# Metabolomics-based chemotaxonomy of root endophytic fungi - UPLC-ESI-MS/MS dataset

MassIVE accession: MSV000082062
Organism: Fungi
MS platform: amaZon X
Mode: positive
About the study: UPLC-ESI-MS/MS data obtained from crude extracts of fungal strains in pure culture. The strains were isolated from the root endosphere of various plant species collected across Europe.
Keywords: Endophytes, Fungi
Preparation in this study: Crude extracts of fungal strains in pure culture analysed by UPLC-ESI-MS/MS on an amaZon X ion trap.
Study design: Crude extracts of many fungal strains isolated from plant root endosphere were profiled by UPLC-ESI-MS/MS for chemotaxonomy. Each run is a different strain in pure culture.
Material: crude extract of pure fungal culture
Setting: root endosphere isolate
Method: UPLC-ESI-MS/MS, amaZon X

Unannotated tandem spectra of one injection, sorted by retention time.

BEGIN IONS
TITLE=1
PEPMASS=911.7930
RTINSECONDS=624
406.978 172
467.122 999
498.117 126
506.115 135
537.209 133
579.053 135
655.303 156
667.446 212
670.272 129
684.492 120
688.022 128
689.084 146
708.282 147
730.024 154
732.616 133
784.223 204
787.304 137
791.710 132
794.241 272
829.375 155
830.743 311
844.679 189
847.304 127
848.136 133
849.335 146
852.308 200
853.334 165
874.397 146
874.813 123
875.214 124
876.392 248
892.602 157
893.442 262
894.314 147
895.313 302
901.461 124
END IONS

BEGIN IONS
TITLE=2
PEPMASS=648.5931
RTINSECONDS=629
189.960 20
217.990 74
249.934 28
307.961 270
308.995 49
321.978 271
323.031 63
325.941 42
336.018 411
336.973 108
339.982 32
350.057 92
351.025 29
353.968 46
362.986 22
421.132 59
435.010 339
436.047 69
449.064 64
449.990 25
453.075 34
463.032 251
464.097 58
521.130 320
522.141 87
535.146 999
536.154 199
537.064 28
549.185 203
550.143 51
563.228 58
604.253 22
END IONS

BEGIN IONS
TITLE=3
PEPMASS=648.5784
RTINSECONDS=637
196.044 32
207.985 54
217.981 108
231.993 147
236.032 33
307.978 461
308.991 93
321.960 33
325.969 57
326.999 25
335.977 704
336.969 187
339.002 26
350.032 755
351.047 199
352.042 33
353.971 98
367.935 61
421.037 341
422.026 70
435.011 400
436.032 71
463.077 290
464.113 71
465.131 36
521.131 797
522.132 211
535.119 862
536.137 161
537.071 44
548.269 26
563.176 999
564.149 208
565.313 36
640.160 61
641.234 36
END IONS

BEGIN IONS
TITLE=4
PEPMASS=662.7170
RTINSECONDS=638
218.011 120
219.039 31
235.996 26
336.013 931
337.038 179
338.036 42
349.989 20
353.993 99
355.005 21
449.056 331
450.015 68
463.081 21
467.166 26
477.079 25
535.192 29
549.185 999
550.150 303
551.137 45
563.257 34
END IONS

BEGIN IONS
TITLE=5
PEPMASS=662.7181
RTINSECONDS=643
217.997 112
236.064 24
335.987 868
337.006 191
338.001 37
353.969 111
354.969 24
449.058 386
450.047 62
467.124 47
549.163 999
550.136 227
551.172 63
END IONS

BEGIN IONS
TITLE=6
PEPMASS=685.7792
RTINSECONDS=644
196.004 112
214.018 33
426.986 26
527.144 27
612.314 29
613.269 22
640.307 999
641.246 341
642.261 58
END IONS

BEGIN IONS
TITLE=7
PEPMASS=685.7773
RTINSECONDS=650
196.035 116
214.036 54
427.075 25
444.981 22
527.203 30
612.225 26
640.299 999
641.255 348
642.252 74
END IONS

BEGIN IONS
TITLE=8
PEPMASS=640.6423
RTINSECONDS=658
186.970 24
196.019 999
197.069 93
198.040 38
210.074 58
213.996 427
215.087 44
267.915 25
291.929 24
313.987 59
366.120 24
377.147 38
398.772 29
411.116 21
413.008 26
416.086 33
426.508 46
426.999 294
428.006 112
460.022 27
527.117 374
528.124 129
557.005 26
557.950 36
558.979 29
612.267 259
613.229 108
614.182 48
622.100 59
622.501 31
END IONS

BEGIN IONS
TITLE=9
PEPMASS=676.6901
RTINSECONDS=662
218.004 84
232.024 48
336.022 766
337.025 147
350.034 384
350.987 93
353.998 65
368.029 36
449.094 151
463.069 287
464.089 73
467.025 21
481.145 20
549.164 416
550.169 130
563.197 999
564.193 251
565.215 50
END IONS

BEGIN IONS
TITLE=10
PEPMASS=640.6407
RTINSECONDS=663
180.897 47
185.995 98
187.008 46
196.058 999
196.931 107
197.086 68
210.023 456
210.954 49
214.059 730
228.033 136
314.098 55
327.960 45
345.989 44
348.397 94
359.101 45
412.990 135
426.953 123
427.136 90
428.002 50
444.998 79
455.082 46
472.857 86
512.054 50
513.104 70
527.222 536
528.167 103
529.164 75
553.023 43
559.151 51
561.115 57
609.241 43
612.184 167
619.877 53
622.339 69
623.287 46
624.310 61
END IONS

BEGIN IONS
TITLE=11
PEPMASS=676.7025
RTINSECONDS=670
196.047 24
218.000 82
232.043 66
235.936 27
335.975 883
337.019 112
337.321 26
338.032 37
349.999 406
351.027 65
352.063 41
353.987 109
354.976 34
367.955 55
448.985 119
450.082 40
463.065 189
464.147 54
482.094 20
549.162 503
550.149 82
563.178 999
564.181 235
565.091 22
632.228 41
END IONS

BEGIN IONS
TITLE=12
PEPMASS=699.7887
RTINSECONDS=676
196.000 58
210.028 110
214.019 46
441.052 30
541.115 26
654.312 999
655.258 375
656.316 57
END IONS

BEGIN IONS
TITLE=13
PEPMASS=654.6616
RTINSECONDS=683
186.029 23
195.991 739
196.959 26
200.012 91
201.053 37
210.046 999
210.998 93
213.969 513
227.979 244
313.952 112
327.982 44
341.022 21
384.022 24
398.975 37
412.837 25
415.078 37
426.663 37
427.039 101
427.967 23
428.177 23
441.035 532
442.196 33
444.839 56
458.969 96
526.090 25
527.175 319
528.167 100
541.182 478
542.098 56
543.147 49
626.264 183
627.374 69
636.231 36
END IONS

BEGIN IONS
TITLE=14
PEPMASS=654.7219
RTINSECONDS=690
186.014 70
196.023 870
197.026 122
199.981 55
210.043 999
211.059 86
214.015 493
214.987 77
228.019 329
229.012 24
314.019 26
328.015 25
341.018 25
356.772 28
427.097 152
428.110 25
441.043 263
442.069 49
444.856 32
458.949 62
526.262 56
527.145 283
528.151 80
541.163 363
542.185 126
543.072 20
551.366 22
626.316 147
627.310 87
628.253 22
636.367 32
637.360 26
END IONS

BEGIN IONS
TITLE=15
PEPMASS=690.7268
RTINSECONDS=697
217.989 43
232.016 114
249.923 30
335.991 389
337.024 55
350.018 926
350.999 203
351.954 25
354.019 37
367.965 124
368.968 23
463.087 320
464.097 105
477.097 182
478.039 44
481.076 30
525.974 20
563.170 999
564.187 227
565.200 52
577.215 558
578.228 175
579.186 23
END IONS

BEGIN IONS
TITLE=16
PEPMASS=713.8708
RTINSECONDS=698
210.035 141
228.053 47
441.014 24
458.875 23
541.217 30
640.360 58
668.335 999
669.265 392
670.324 50
696.308 29
END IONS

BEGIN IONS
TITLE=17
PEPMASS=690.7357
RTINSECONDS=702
218.006 52
232.021 135
233.090 22
250.010 44
336.005 483
337.055 64
350.021 818
351.053 189
351.971 41
353.972 37
367.999 107
463.106 262
464.116 58
477.084 94
478.052 40
481.156 25
563.204 999
564.204 211
565.131 25
577.223 624
578.231 158
579.258 32
671.301 27
END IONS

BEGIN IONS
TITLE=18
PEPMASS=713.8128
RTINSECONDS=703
210.031 204
228.004 28
541.189 39
542.210 27
640.350 26
668.325 999
669.290 333
670.350 52
END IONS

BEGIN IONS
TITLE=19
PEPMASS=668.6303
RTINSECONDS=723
196.012 202
197.052 27
199.998 58
210.032 999
211.030 74
214.026 174
228.039 255
229.052 32
282.025 27
314.035 30
328.031 29
441.075 174
441.985 29
455.046 82
458.264 21
458.774 31
472.087 20
541.176 359
542.161 62
555.159 76
556.199 31
640.247 78
641.330 44
664.305 26
END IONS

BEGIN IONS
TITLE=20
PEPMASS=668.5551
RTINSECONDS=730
195.976 225
200.067 113
210.012 999
210.984 95
213.950 87
227.964 369
229.015 61
283.094 143
314.777 29
434.958 33
441.043 116
442.044 33
446.865 28
454.178 30
454.986 64
455.241 34
483.150 33
494.033 48
541.153 417
542.127 92
553.211 56
554.067 36
555.211 122
556.054 28
556.263 35
560.678 34
622.082 41
624.255 32
631.288 41
640.267 117
641.360 88
648.241 28
649.521 25
650.424 52
651.493 47
652.123 61
END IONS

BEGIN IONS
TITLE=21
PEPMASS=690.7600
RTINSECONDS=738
209.961 25
217.971 56
231.983 131
236.086 22
250.008 31
335.993 294
337.014 77
338.102 21
350.022 822
351.025 137
352.079 21
353.962 51
367.994 124
463.094 274
463.996 41
477.050 85
478.078 38
563.167 999
564.206 307
565.286 31
577.186 450
578.201 113
627.237 21
646.302 43
647.390 26
671.460 40
672.384 47
673.271 24
675.284 23
END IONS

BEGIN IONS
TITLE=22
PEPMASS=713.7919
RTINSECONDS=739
195.994 35
209.989 120
228.013 75
346.972 44
348.081 55
433.075 60
440.959 21
541.143 44
631.414 21
654.371 29
667.771 53
668.298 999
669.324 293
670.297 51
671.287 22
678.368 25
682.287 29
687.395 22
694.362 50
695.385 23
696.471 34
END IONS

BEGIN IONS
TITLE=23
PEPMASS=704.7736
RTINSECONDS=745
231.980 118
250.010 54
349.995 878
351.011 157
352.029 40
364.037 50
368.020 104
477.097 269
478.089 61
577.199 999
578.222 247
579.198 28
591.186 43
660.419 25
END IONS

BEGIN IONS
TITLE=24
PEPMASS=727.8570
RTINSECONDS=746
210.026 213
210.950 25
227.966 44
455.170 37
555.252 68
556.211 28
682.347 999
683.264 352
684.336 62
END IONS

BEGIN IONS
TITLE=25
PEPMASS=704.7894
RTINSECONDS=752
209.980 22
231.976 144
232.996 22
250.011 64
350.014 907
351.005 223
351.934 34
368.021 122
368.963 22
477.126 262
478.094 36
495.098 42
577.214 999
578.186 278
579.213 49
END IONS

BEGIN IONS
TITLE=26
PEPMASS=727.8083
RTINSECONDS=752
210.035 216
210.988 23
228.002 71
435.096 52
453.123 27
455.130 45
555.230 64
654.348 24
682.344 999
683.298 372
684.344 60
END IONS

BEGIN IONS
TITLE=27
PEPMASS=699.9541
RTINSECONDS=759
682.383 999
683.286 368
684.332 33
END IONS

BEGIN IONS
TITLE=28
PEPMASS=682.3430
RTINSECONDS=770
210.056 156
228.016 68
311.220 22
337.013 49
338.865 31
364.079 26
413.934 25
418.993 31
455.032 107
457.034 23
470.116 31
473.042 176
474.030 41
475.025 96
500.017 34
500.301 42
501.108 78
502.154 55
517.081 85
518.007 48
518.997 32
547.147 34
555.147 43
581.178 35
589.268 27
598.145 38
601.168 24
614.182 31
621.430 999
622.378 506
623.466 88
650.339 138
663.073 58
664.506 26
665.536 40
680.471 23
END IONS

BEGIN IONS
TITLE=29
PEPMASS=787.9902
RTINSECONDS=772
349.085 60
392.300 63
400.087 62
401.928 57
405.046 61
409.021 166
410.013 72
417.133 188
435.071 999
436.117 164
437.071 97
453.079 414
454.062 214
489.043 73
531.270 80
558.189 90
589.239 61
671.439 122
688.992 75
689.296 216
690.153 153
691.308 58
692.116 73
705.398 74
706.161 92
706.958 429
707.418 937
708.303 365
749.334 74
763.865 66
768.410 109
769.515 78
770.241 89
771.362 85
773.490 59
785.741 95
END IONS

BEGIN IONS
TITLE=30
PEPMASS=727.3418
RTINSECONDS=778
210.025 231
211.069 47
228.011 190
377.099 54
417.051 51
423.065 74
435.070 924
436.041 223
436.175 73
453.108 466
454.147 202
455.089 61
456.056 45
541.117 44
555.240 132
556.265 54
660.575 44
668.183 48
671.522 60
681.729 56
682.318 999
682.900 48
683.317 350
688.348 54
689.389 50
690.428 45
696.424 57
706.209 119
706.985 80
707.169 57
707.470 114
707.969 54
708.430 107
709.063 69
709.426 61
710.359 97
END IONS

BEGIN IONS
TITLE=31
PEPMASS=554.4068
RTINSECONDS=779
176.968 346
195.011 308
224.853 352
226.116 171
240.084 179
261.025 185
270.171 486
283.143 364
284.126 216
296.022 171
298.141 736
311.094 708
314.996 333
326.971 372
356.397 152
356.838 162
357.181 339
358.272 222
381.056 274
382.018 331
390.822 569
400.990 159
404.992 156
472.303 414
492.084 180
492.834 199
493.186 210
506.979 631
507.220 999
508.283 427
521.870 198
535.053 150
536.303 388
536.719 345
537.367 184
543.993 156
END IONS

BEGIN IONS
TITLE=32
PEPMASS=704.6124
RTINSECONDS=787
199.959 92
210.990 57
231.912 120
249.912 85
290.241 133
319.027 59
340.084 67
350.015 999
350.997 266
351.985 55
357.084 59
367.978 80
380.897 58
397.084 80
402.084 83
414.866 54
456.303 76
475.209 70
477.112 613
478.069 93
478.974 60
484.303 88
535.147 54
537.290 60
571.428 55
577.216 922
578.141 300
579.225 95
591.164 75
619.209 55
623.084 65
634.482 84
646.324 81
659.241 105
665.329 58
702.702 54
END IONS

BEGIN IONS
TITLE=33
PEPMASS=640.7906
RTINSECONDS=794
213.897 316
264.710 358
266.709 202
282.960 864
283.259 999
284.076 411
327.022 211
331.023 413
354.071 260
354.990 231
359.178 292
362.897 341
395.990 218
400.834 225
425.028 217
426.804 330
431.116 315
435.865 236
439.116 341
451.147 421
453.104 259
467.059 498
488.058 276
494.272 267
511.143 570
528.147 248
553.147 282
572.336 398
579.353 215
581.178 323
595.435 274
605.274 296
621.370 587
622.212 588
623.269 442
625.211 374
END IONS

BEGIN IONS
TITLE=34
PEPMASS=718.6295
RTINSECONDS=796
232.022 63
232.959 32
245.983 58
248.045 31
263.965 22
349.945 247
351.061 90
351.928 23
363.979 517
364.941 143
366.042 32
367.904 39
382.046 62
404.897 43
408.984 21
477.075 77
477.782 21
491.079 151
492.044 39
495.091 24
503.554 21
507.085 22
545.296 32
591.253 999
592.266 233
593.152 24
594.361 22
604.266 22
635.194 50
656.366 31
677.147 23
681.206 33
699.554 21
700.337 25
701.272 22
701.465 29
END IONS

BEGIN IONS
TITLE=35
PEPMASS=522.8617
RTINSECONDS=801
270.175 961
271.139 164
295.981 35
298.186 999
299.267 203
300.317 31
300.966 65
336.928 31
339.053 24
369.116 28
421.650 23
454.460 21
477.366 26
505.159 24
506.773 26
END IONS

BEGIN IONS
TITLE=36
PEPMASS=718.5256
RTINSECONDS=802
287.897 378
317.991 267
340.929 267
349.976 336
364.077 999
364.835 614
378.882 453
395.209 347
433.056 401
463.263 241
477.083 531
481.301 500
490.839 235
503.191 381
520.648 311
528.328 475
531.099 292
532.178 236
573.347 464
577.178 253
591.076 383
591.395 429
592.178 239
597.304 294
605.386 405
621.395 241
636.238 279
640.236 559
649.324 483
671.414 374
671.585 239
672.428 286
683.327 292
686.399 542
686.683 584
699.180 327
END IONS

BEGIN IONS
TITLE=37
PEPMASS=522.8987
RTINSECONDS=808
221.897 54
223.959 21
268.053 57
270.207 455
271.168 127
284.959 42
298.205 999
298.983 47
299.218 128
300.177 33
316.897 86
323.022 64
353.897 44
366.993 107
407.084 36
421.679 40
439.181 107
460.209 49
461.053 57
463.147 54
468.179 38
477.088 112
502.866 33
504.115 25
506.364 21
506.806 58
507.278 22
507.927 45
END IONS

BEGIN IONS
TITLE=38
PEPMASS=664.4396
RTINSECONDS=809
270.993 139
311.116 367
336.007 500
337.010 187
455.116 199
464.206 169
490.199 164
491.136 339
492.159 216
495.241 426
505.338 233
509.116 245
515.116 184
530.334 159
543.102 484
544.243 157
549.084 269
550.256 999
551.100 212
554.085 172
576.272 449
581.153 265
582.209 143
583.355 164
605.359 145
606.594 286
607.319 303
607.560 141
608.243 200
619.240 261
620.309 180
633.241 160
635.355 185
645.487 219
648.053 144
662.318 437
END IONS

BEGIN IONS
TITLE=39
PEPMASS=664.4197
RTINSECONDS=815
218.084 436
248.836 745
301.900 311
336.058 724
336.970 310
353.062 470
377.178 354
379.090 602
405.077 306
407.051 617
410.053 423
442.209 293
457.210 393
463.194 587
464.115 451
501.007 302
505.084 547
523.094 285
523.555 389
535.211 935
550.152 288
551.118 302
581.230 507
582.930 329
584.303 434
591.493 324
597.330 418
604.423 322
604.609 485
605.597 804
606.185 549
607.132 999
607.427 350
628.526 379
647.277 907
662.388 737
END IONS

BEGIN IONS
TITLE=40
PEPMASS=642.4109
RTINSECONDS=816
253.930 478
282.990 376
298.116 437
341.678 311
345.116 267
352.928 407
370.835 999
374.959 322
378.834 353
385.210 619
389.095 337
402.773 542
404.928 542
407.044 454
409.463 668
415.116 395
422.773 409
461.929 485
492.085 388
495.209 269
498.429 608
500.033 447
515.209 598
517.237 289
540.307 602
543.272 566
575.088 459
578.459 280
579.147 456
582.337 305
583.365 321
597.241 563
599.272 280
605.116 563
614.147 360
623.243 658
END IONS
